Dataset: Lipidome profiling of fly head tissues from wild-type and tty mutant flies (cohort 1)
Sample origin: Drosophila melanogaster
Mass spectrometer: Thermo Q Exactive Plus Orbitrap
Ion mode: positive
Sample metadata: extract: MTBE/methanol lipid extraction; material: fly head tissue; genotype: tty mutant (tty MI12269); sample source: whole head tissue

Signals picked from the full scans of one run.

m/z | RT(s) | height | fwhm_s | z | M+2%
581.514 | 860 | 2.9e5 | 11 | - | -
798.600 | 860 | 1.9e5 | 10 | - | -
719.577 | 860 | 1.5e5 | 6 | - | -
652.672 | 860 | 1.2e5 | 10 | 1 | -
794.567 | 860 | 1.1e5 | 9 | - | -
657.485 | 860 | 7.8e4 | 9 | - | -
572.515 | 860 | 6.8e4 | 5 | - | -
720.544 | 860 | 5.8e5 | 21 | - | -
745.621 | 860 | 3.9e5 | 12 | 1 | -
665.591 | 860 | 1.8e5 | 10 | - | -
780.635 | 860 | 1.5e5 | 12 | - | -
617.503 | 860 | 1.3e5 | 7 | - | -
592.576 | 860 | 1.1e5 | 11 | - | -
631.413 | 860 | 9.0e4 | 9 | - | -
717.564 | 860 | 8.9e4 | 4 | - | -
709.583 | 860 | 8.4e4 | 11 | - | -
990.789 | 860 | 8.2e4 | 6 | - | -
316.321 | 860 | 6.4e4 | 9 | - | -
382.316 | 860 | 5.9e4 | 6 | - | -
574.556 | 861 | 6.7e5 | 10 | - | -
563.504 | 861 | 5.4e5 | 11 | 1 | -
833.711 | 861 | 2.2e5 | 11 | 1 | -
779.575 | 861 | 1.8e5 | 10 | - | -
714.588 | 861 | 1.5e5 | 11 | - | -
346.333 | 861 | 1.3e5 | 7 | - | -
614.563 | 861 | 1.1e5 | 4 | - | -
662.532 | 861 | 1.1e5 | 18 | - | -
819.659 | 861 | 8.6e4 | 14 | - | -
582.573 | 861 | 8.5e4 | 10 | - | -
361.184 | 861 | 8.2e4 | 16 | - | -
615.571 | 861 | 7.7e4 | 10 | - | -
550.556 | 861 | 6.6e4 | 2 | - | -
491.482 | 861 | 5.8e4 | 4 | - | -
603.497 | 861 | 2.8e5 | 11 | - | -
570.547 | 861 | 1.4e5 | 11 | - | -
829.654 | 861 | 1.0e5 | 7 | - | -
708.614 | 861 | 1.0e5 | 29 | - | -
363.228 | 861 | 1.0e5 | 63 | - | -
589.948 | 861 | 9.9e4 | 49 | - | -
745.638 | 861 | 7.7e4 | 7 | - | -
790.632 | 862 | 5.2e5 | 11 | 1 | 24
641.512 | 862 | 5.1e5 | 10 | - | -
774.638 | 862 | 2.7e5 | 10 | 1 | -
329.005 | 862 | 1.4e5 | 58 | - | -
403.233 | 862 | 1.0e5 | 11 | - | -
632.525 | 862 | 6.3e4 | 4 | - | -
591.571 | 862 | 3.1e5 | 10 | - | -
602.524 | 862 | 1.4e5 | 13 | - | -
588.558 | 862 | 1.0e5 | 5 | - | -
653.592 | 862 | 6.8e4 | 10 | - | -
482.457 | 862 | 6.2e4 | 7 | - | -
604.578 | 863 | 1.5e5 | 9 | - | -
582.583 | 863 | 1.1e5 | 11 | - | -
678.567 | 863 | 9.7e4 | 8 | - | -
755.576 | 863 | 3.0e5 | 13 | - | -
642.515 | 863 | 2.7e5 | 9 | - | -
420.319 | 863 | 2.5e5 | 66 | - | -
800.653 | 863 | 1.6e5 | 11 | - | -
591.555 | 863 | 1.3e5 | 5 | - | -
407.425 | 863 | 9.7e4 | 21 | - | -
653.554 | 863 | 7.9e4 | 4 | - | -
764.519 | 863 | 7.3e4 | 16 | - | -
807.654 | 863 | 7.0e4 | 5 | - | -
982.782 | 863 | 6.5e4 | 3 | - | -
798.682 | 863 | 6.0e4 | 3 | - | -
533.530 | 863 | 5.8e4 | 5 | - | -
644.609 | 864 | 1.7e5 | 9 | - | -
828.650 | 864 | 1.5e5 | 13 | - | -
630.409 | 864 | 1.4e5 | 9 | - | -
720.651 | 864 | 8.9e4 | 3 | - | -
383.204 | 864 | 4.0e5 | 53 | - | -
712.609 | 864 | 2.0e5 | 12 | - | -
629.512 | 864 | 1.1e5 | 17 | - | -
721.594 | 864 | 9.9e4 | 10 | - | -
787.531 | 864 | 6.4e4 | 6 | - | -
618.590 | 864 | 6.2e4 | 6 | - | -
748.585 | 865 | 6.1e5 | 10 | 1 | 18
816.648 | 865 | 5.4e5 | 11 | 1 | 21
664.587 | 865 | 3.7e5 | 10 | - | -
619.530 | 865 | 2.9e5 | 10 | 1 | -
344.157 | 865 | 1.4e5 | 63 | - | -
461.367 | 865 | 9.5e4 | 4 | - | -
762.619 | 865 | 9.1e4 | 7 | - | -
784.512 | 865 | 6.0e4 | 4 | - | -
626.562 | 865 | 1.9e5 | 8 | - | -
365.136 | 865 | 1.1e5 | 24 | - | -
694.585 | 865 | 8.4e4 | 7 | - | -
967.792 | 865 | 7.8e4 | 9 | - | -
519.514 | 865 | 6.0e4 | 6 | - | -
859.726 | 866 | 2.0e5 | 11 | - | -
724.609 | 866 | 1.4e5 | 10 | - | -
486.356 | 866 | 9.7e4 | 16 | - | -
617.587 | 866 | 1.3e5 | 11 | - | -
706.635 | 866 | 1.1e5 | 12 | - | -
628.551 | 866 | 8.2e4 | 3 | - | -
682.690 | 866 | 8.1e4 | 6 | - | -
648.557 | 866 | 7.0e4 | 12 | - | -
626.233 | 866 | 5.9e4 | 4 | - | -
780.588 | 867 | 5.5e5 | 11 | - | -
768.634 | 867 | 2.0e5 | 13 | 1 | -
435.456 | 867 | 1.5e5 | 8 | - | -
747.638 | 867 | 1.4e5 | 10 | - | -
806.650 | 867 | 1.4e5 | 10 | - | -
384.207 | 867 | 1.2e5 | 24 | - | -
782.594 | 867 | 8.3e4 | 9 | - | -
479.393 | 867 | 6.7e4 | 5 | - | -
743.578 | 867 | 6.0e4 | 5 | - | -
764.639 | 867 | 2.6e5 | 21 | - | -
720.591 | 867 | 2.1e5 | 7 | - | -
569.514 | 867 | 1.4e5 | 8 | - | -
866.745 | 867 | 1.4e5 | 10 | 1 | -
591.496 | 867 | 1.3e5 | 8 | - | -
542.587 | 867 | 1.2e5 | 12 | - | -
557.606 | 867 | 1.2e5 | 10 | - | -
860.730 | 867 | 1.1e5 | 13 | - | -
713.613 | 867 | 1.1e5 | 13 | - | -
721.546 | 867 | 1.0e5 | 7 | - | -
966.789 | 867 | 9.2e4 | 10 | - | -
728.640 | 867 | 8.8e4 | 4 | - | -
444.405 | 867 | 8.5e4 | 6 | - | -
696.706 | 867 | 8.3e4 | 7 | - | -
860.272 | 867 | 8.0e4 | 6 | - | -
670.598 | 867 | 7.6e4 | 6 | - | -
725.612 | 867 | 6.5e4 | 7 | - | -
638.536 | 868 | 6.2e5 | 13 | 1 | -
773.274 | 868 | 3.9e5 | 11 | 1 | -
738.624 | 868 | 3.4e5 | 17 | 1 | -
707.597 | 868 | 1.4e5 | 9 | 1 | -
771.654 | 868 | 1.4e5 | 24 | - | -
956.577 | 868 | 1.3e5 | 9 | 1 | -
670.562 | 868 | 1.3e5 | 8 | - | -
493.498 | 868 | 1.1e5 | 12 | - | -
784.666 | 868 | 9.1e4 | 10 | - | -
426.345 | 868 | 8.9e4 | 5 | - | -
464.374 | 868 | 8.0e4 | 11 | - | -
447.915 | 868 | 7.4e4 | 7 | - | -
743.623 | 868 | 6.8e4 | 13 | - | -
551.504 | 868 | 6.2e5 | 10 | 1 | -
781.591 | 868 | 2.9e5 | 12 | - | -
686.535 | 868 | 2.3e5 | 13 | - | -
681.687 | 868 | 1.9e5 | 11 | - | -
676.551 | 868 | 1.6e5 | 12 | - | -
416.373 | 868 | 1.5e5 | 9 | - | -
656.563 | 868 | 1.3e5 | 12 | - | -
365.320 | 868 | 1.1e5 | 12 | - | -
634.489 | 868 | 9.9e4 | 6 | - | -
620.598 | 868 | 9.4e4 | 8 | - | -
791.658 | 868 | 9.3e4 | 6 | - | -
992.805 | 868 | 8.8e4 | 10 | - | -
570.583 | 868 | 8.0e4 | 4 | - | -
725.555 | 868 | 7.3e4 | 8 | - | -
731.545 | 869 | 2.1e5 | 10 | - | -
842.663 | 869 | 1.8e5 | 11 | 1 | -
464.293 | 869 | 8.1e4 | 15 | - | -
690.531 | 869 | 7.0e4 | 3 | - | -
772.274 | 869 | 5.4e5 | 11 | - | -
556.603 | 869 | 2.5e5 | 13 | - | -
379.336 | 869 | 9.1e4 | 11 | - | -
922.771 | 870 | 5.2e5 | 11 | - | -
845.710 | 870 | 1.7e5 | 9 | - | -
790.655 | 870 | 1.6e5 | 15 | - | -
695.703 | 870 | 1.5e5 | 12 | - | -
521.530 | 870 | 9.7e4 | 5 | - | -
493.409 | 870 | 6.3e4 | 6 | - | -
682.635 | 871 | 6.7e5 | 11 | 1 | 14
315.123 | 871 | 2.5e5 | 65 | - | -
770.650 | 871 | 2.4e5 | 31 | - | -
633.485 | 871 | 2.3e5 | 9 | - | -
950.802 | 871 | 2.3e5 | 10 | 1 | -
619.518 | 871 | 1.8e5 | 8 | - | -
589.520 | 871 | 1.6e5 | 12 | - | -
697.581 | 871 | 1.0e5 | 11 | - | -
956.768 | 871 | 9.5e4 | 13 | - | -
331.284 | 871 | 8.5e4 | 58 | - | -
662.572 | 871 | 8.2e4 | 9 | - | -
800.616 | 871 | 3.5e5 | 13 | 1 | 25
696.650 | 871 | 2.7e5 | 13 | - | -
724.551 | 871 | 1.5e5 | 11 | - | -
632.494 | 871 | 1.5e5 | 9 | - | -
765.643 | 871 | 1.3e5 | 25 | - | -
616.566 | 871 | 1.2e5 | 12 | - | -
507.514 | 871 | 1.1e5 | 10 | - | -
669.622 | 871 | 1.0e5 | 11 | - | -
719.596 | 871 | 9.6e4 | 6 | - | -
436.342 | 871 | 9.5e4 | 27 | - | -
355.284 | 871 | 8.2e4 | 12 | - | -
596.599 | 872 | 5.3e5 | 11 | - | -
757.638 | 872 | 3.7e5 | 13 | - | -
784.622 | 872 | 2.8e5 | 11 | - | -
794.651 | 872 | 1.3e5 | 10 | 1 | -
750.624 | 872 | 1.2e5 | 19 | - | -
450.431 | 872 | 6.4e4 | 7 | - | -
783.654 | 872 | 4.1e5 | 13 | 1 | -
923.774 | 872 | 3.0e5 | 10 | 1 | -
642.594 | 872 | 1.9e5 | 11 | - | -
788.894 | 872 | 1.6e5 | 11 | - | -
775.272 | 872 | 1.3e5 | 10 | - | -
353.269 | 872 | 1.3e5 | 5 | - | -
682.599 | 872 | 1.2e5 | 17 | 1 | -
820.665 | 872 | 1.0e5 | 20 | - | -
696.614 | 873 | 4.9e5 | 11 | 1 | -
379.252 | 873 | 4.5e5 | 102 | - | -
696.578 | 873 | 2.2e5 | 12 | - | -
843.667 | 873 | 1.1e5 | 9 | - | -
393.409 | 873 | 1.0e5 | 24 | - | -
341.296 | 873 | 9.5e4 | 11 | - | -
667.671 | 873 | 8.4e4 | 8 | - | -
327.253 | 873 | 5.9e4 | 5 | - | -
756.635 | 873 | 5.7e5 | 16 | - | -
631.491 | 873 | 2.7e5 | 8 | - | -
597.602 | 873 | 2.5e5 | 9 | - | -
565.519 | 873 | 1.4e5 | 9 | - | -
407.283 | 873 | 1.4e5 | 45 | - | -
982.783 | 873 | 1.1e5 | 8 | 1 | -
534.452 | 873 | 7.4e4 | 18 | - | -
427.378 | 873 | 7.3e4 | 10 | - | -
657.566 | 873 | 6.3e4 | 6 | - | -
337.105 | 873 | 6.2e4 | 4 | - | -
753.613 | 873 | 6.1e4 | 4 | - | -
332.149 | 874 | 1.9e5 | 64 | - | -
708.650 | 874 | 1.7e5 | 10 | 1 | -
665.555 | 874 | 1.4e5 | 13 | - | -
728.603 | 874 | 1.2e5 | 10 | - | -
776.640 | 874 | 7.2e4 | 4 | - | -
642.567 | 874 | 6.6e4 | 6 | - | -
969.808 | 874 | 6.5e4 | 6 | - | -
647.464 | 874 | 6.3e4 | 2 | - | -
603.535 | 874 | 4.6e5 | 11 | 1 | -
643.527 | 874 | 3.6e5 | 10 | - | -
808.666 | 874 | 2.9e5 | 13 | - | -
697.653 | 874 | 1.6e5 | 13 | - | -
651.576 | 874 | 1.5e5 | 10 | - | -
607.530 | 874 | 1.4e5 | 10 | - | -
597.538 | 874 | 1.2e5 | 11 | - | -
796.612 | 874 | 8.9e4 | 10 | - | -
684.614 | 874 | 8.7e4 | 12 | - | -
400.254 | 874 | 7.2e4 | 5 | - | -
553.575 | 874 | 6.4e4 | 5 | - | -
694.585 | 875 | 6.9e4 | 4 | - | -
702.544 | 875 | 6.7e4 | 4 | - | -
980.745 | 875 | 1.0e5 | 9 | - | -
620.609 | 875 | 9.3e4 | 10 | - | -
789.898 | 875 | 9.2e4 | 11 | - | -
710.630 | 876 | 3.0e5 | 15 | 1 | -
742.619 | 876 | 1.5e5 | 27 | - | -
608.598 | 876 | 1.4e5 | 9 | - | -
727.628 | 876 | 1.3e5 | 18 | - | -
968.804 | 876 | 1.1e5 | 11 | - | -
381.300 | 876 | 8.3e4 | 8 | - | -
464.374 | 876 | 7.5e4 | 18 | - | -
666.603 | 876 | 4.2e5 | 11 | - | -
392.288 | 876 | 3.0e5 | 72 | - | -
339.345 | 876 | 2.6e5 | 53 | - | -
621.545 | 876 | 2.5e5 | 10 | - | -
796.666 | 876 | 2.1e5 | 34 | - | -
644.530 | 876 | 1.8e5 | 9 | - | -
388.212 | 876 | 1.4e5 | 31 | - | -
657.506 | 876 | 9.8e4 | 12 | - | -
722.666 | 876 | 7.6e4 | 10 | - | -
629.581 | 876 | 7.0e4 | 8 | - | -
651.398 | 877 | 5.6e5 | 10 | 1 | -
748.479 | 877 | 3.1e5 | 11 | 1 | -
664.551 | 877 | 2.8e5 | 11 | - | -
327.289 | 877 | 2.6e5 | 12 | - | -
755.659 | 877 | 2.0e5 | 30 | - | -
785.625 | 877 | 1.7e5 | 12 | - | -
723.633 | 877 | 1.3e5 | 8 | - | -
552.572 | 877 | 1.2e5 | 29 | - | -
764.607 | 877 | 1.1e5 | 5 | - | -
534.324 | 877 | 7.7e4 | 5 | - | -
790.632 | 877 | 7.5e4 | 3 | - | -
521.529 | 877 | 7.5e4 | 18 | - | -
520.509 | 877 | 2.6e5 | 10 | 1 | -
460.363 | 877 | 2.0e5 | 63 | - | -
846.293 | 877 | 2.0e5 | 9 | - | -
597.488 | 877 | 1.5e5 | 13 | - | -
809.670 | 877 | 1.5e5 | 13 | - | -
609.546 | 877 | 1.4e5 | 8 | - | -
548.476 | 877 | 1.3e5 | 16 | - | -
538.556 | 877 | 1.3e5 | 15 | - | -
674.536 | 877 | 1.2e5 | 10 | - | -
995.824 | 877 | 8.4e4 | 9 | - | -
609.601 | 877 | 7.7e4 | 5 | - | -
524.540 | 877 | 7.3e4 | 4 | - | -
720.457 | 877 | 6.3e4 | 6 | - | -
646.625 | 877 | 6.3e4 | 6 | - | -
631.527 | 878 | 1.3e5 | 8 | - | -
399.347 | 878 | 9.4e4 | 56 | - | -
640.624 | 878 | 6.4e4 | 7 | - | -
429.258 | 878 | 5.9e4 | 4 | - | -
754.656 | 878 | 3.5e5 | 30 | - | -
722.630 | 878 | 2.4e5 | 11 | - | -
694.719 | 878 | 1.3e5 | 10 | - | -
776.617 | 878 | 1.2e5 | 11 | - | -
818.663 | 878 | 8.6e4 | 6 | - | -
752.640 | 879 | 3.0e5 | 18 | 1 | -
650.572 | 879 | 2.9e5 | 12 | - | -
710.593 | 879 | 2.9e5 | 12 | 1 | -
547.473 | 879 | 2.6e5 | 23 | - | -
591.535 | 879 | 2.4e5 | 11 | 1 | -
726.625 | 879 | 2.0e5 | 19 | - | -
533.321 | 879 | 1.6e5 | 11 | - | -
395.331 | 879 | 1.5e5 | 15 | - | -
847.293 | 879 | 1.3e5 | 10 | 1 | -
994.820 | 879 | 1.1e5 | 13 | - | -
680.703 | 879 | 1.0e5 | 10 | - | -
773.669 | 879 | 9.2e4 | 19 | - | -
622.550 | 879 | 8.5e4 | 8 | - | -
468.514 | 879 | 8.4e4 | 12 | - | -
361.184 | 879 | 7.6e4 | 29 | - | -
328.293 | 879 | 7.0e4 | 8 | - | -
920.756 | 879 | 6.8e4 | 7 | - | -
573.488 | 879 | 6.2e5 | 22 | 1 | -
482.530 | 879 | 2.7e5 | 11 | 1 | -
799.685 | 879 | 2.4e5 | 17 | - | -
722.593 | 879 | 1.9e5 | 12 | 1 | -
822.682 | 879 | 1.9e5 | 14 | - | -
634.625 | 879 | 8.3e4 | 9 | - | -
653.405 | 879 | 7.9e4 | 9 | - | -
642.557 | 880 | 1.8e5 | 9 | - | -
610.614 | 880 | 8.1e4 | 10 | - | -
596.525 | 880 | 7.4e4 | 8 | - | -
419.352 | 880 | 1.3e5 | 9 | - | -
798.682 | 881 | 4.0e5 | 18 | - | -
980.279 | 881 | 4.0e5 | 11 | 1 | 80
797.669 | 881 | 1.3e5 | 26 | - | -
623.617 | 881 | 1.0e5 | 9 | - | -
403.233 | 881 | 1.0e5 | 60 | - | -
823.685 | 881 | 1.0e5 | 18 | - | -
467.373 | 881 | 1.0e5 | 27 | - | -
601.509 | 881 | 8.7e4 | 12 | - | -
706.539 | 881 | 8.6e4 | 7 | - | -
748.608 | 881 | 7.8e4 | 9 | - | -
777.621 | 881 | 6.0e4 | 7 | - | -
772.667 | 881 | 1.6e5 | 20 | - | -
735.476 | 881 | 9.8e4 | 11 | - | -
802.633 | 882 | 2.0e5 | 11 | 1 | -
622.577 | 882 | 1.8e5 | 12 | - | -
316.126 | 882 | 6.8e4 | 5 | - | -
740.640 | 882 | 3.4e5 | 17 | - | -
786.637 | 882 | 3.0e5 | 12 | 1 | -
824.698 | 882 | 1.9e5 | 24 | 1 | -
996.835 | 882 | 8.8e4 | 11 | - | -
706.598 | 882 | 7.8e4 | 2 | - | -
652.588 | 883 | 4.1e5 | 14 | 1 | -
550.511 | 883 | 3.4e5 | 10 | - | -
726.567 | 883 | 3.2e5 | 9 | 1 | -
664.588 | 883 | 3.1e5 | 12 | 1 | -
778.656 | 883 | 2.8e5 | 18 | 1 | -
576.535 | 883 | 2.2e5 | 10 | - | -
726.603 | 883 | 1.3e5 | 10 | - | -
463.487 | 883 | 9.9e4 | 24 | - | -
434.882 | 883 | 9.7e4 | 42 | - | -
848.698 | 883 | 8.9e4 | 17 | - | -
684.651 | 883 | 6.9e4 | 7 | - | -
594.510 | 883 | 6.7e4 | 5 | - | -
766.656 | 883 | 6.3e5 | 19 | 1 | -
792.671 | 883 | 3.6e5 | 17 | 1 | -
475.415 | 883 | 3.4e5 | 11 | 1 | -
718.560 | 883 | 2.3e5 | 8 | 1 | -
746.607 | 883 | 2.2e5 | 8 | - | -
622.613 | 883 | 1.7e5 | 10 | - | -
894.776 | 883 | 1.1e5 | 10 | - | -
623.580 | 883 | 1.0e5 | 10 | - | -
1060.640 | 883 | 9.6e4 | 10 | 1 | -
728.641 | 883 | 7.8e4 | 7 | - | -
493.389 | 883 | 6.9e4 | 3 | - | -
322.186 | 883 | 6.4e4 | 6 | - | -
734.472 | 884 | 1.7e5 | 10 | - | -
741.644 | 884 | 1.5e5 | 18 | - | -
698.594 | 884 | 1.5e5 | 12 | - | -
695.602 | 884 | 7.2e4 | 4 | - | -
528.463 | 884 | 5.9e4 | 3 | - | -
921.795 | 885 | 7.5e4 | 7 | - | -
853.378 | 885 | 6.1e4 | 4 | - | -
785.670 | 885 | 5.0e5 | 13 | 1 | -
406.280 | 885 | 4.8e5 | 59 | - | -
736.645 | 885 | 1.9e5 | 19 | 1 | -
984.800 | 885 | 1.7e5 | 11 | - | -
530.466 | 885 | 1.6e5 | 12 | - | -
747.610 | 885 | 1.2e5 | 10 | - | -
818.686 | 885 | 1.1e5 | 15 | 1 | -
715.572 | 885 | 9.7e4 | 22 | - | -
698.630 | 885 | 9.5e4 | 15 | - | -
737.613 | 885 | 8.6e4 | 15 | - | -
784.704 | 885 | 6.9e4 | 8 | - | -
920.311 | 885 | 6.1e4 | 6 | - | -
828.649 | 886 | 1.8e5 | 12 | 1 | -
580.539 | 886 | 1.3e5 | 10 | - | -
694.563 | 886 | 9.2e4 | 6 | - | -
712.623 | 886 | 8.9e4 | 9 | - | -
838.714 | 886 | 5.9e4 | 4 | - | -
643.596 | 886 | 6.8e4 | 7 | - | -
605.551 | 887 | 2.8e5 | 11 | - | -
920.792 | 887 | 1.1e5 | 11 | - | -
582.554 | 887 | 7.3e4 | 3 | - | -
669.623 | 887 | 7.0e4 | 6 | - | -
896.713 | 887 | 6.8e4 | 9 | - | -
378.324 | 887 | 6.2e4 | 6 | - | -
876.730 | 887 | 6.2e4 | 10 | - | -
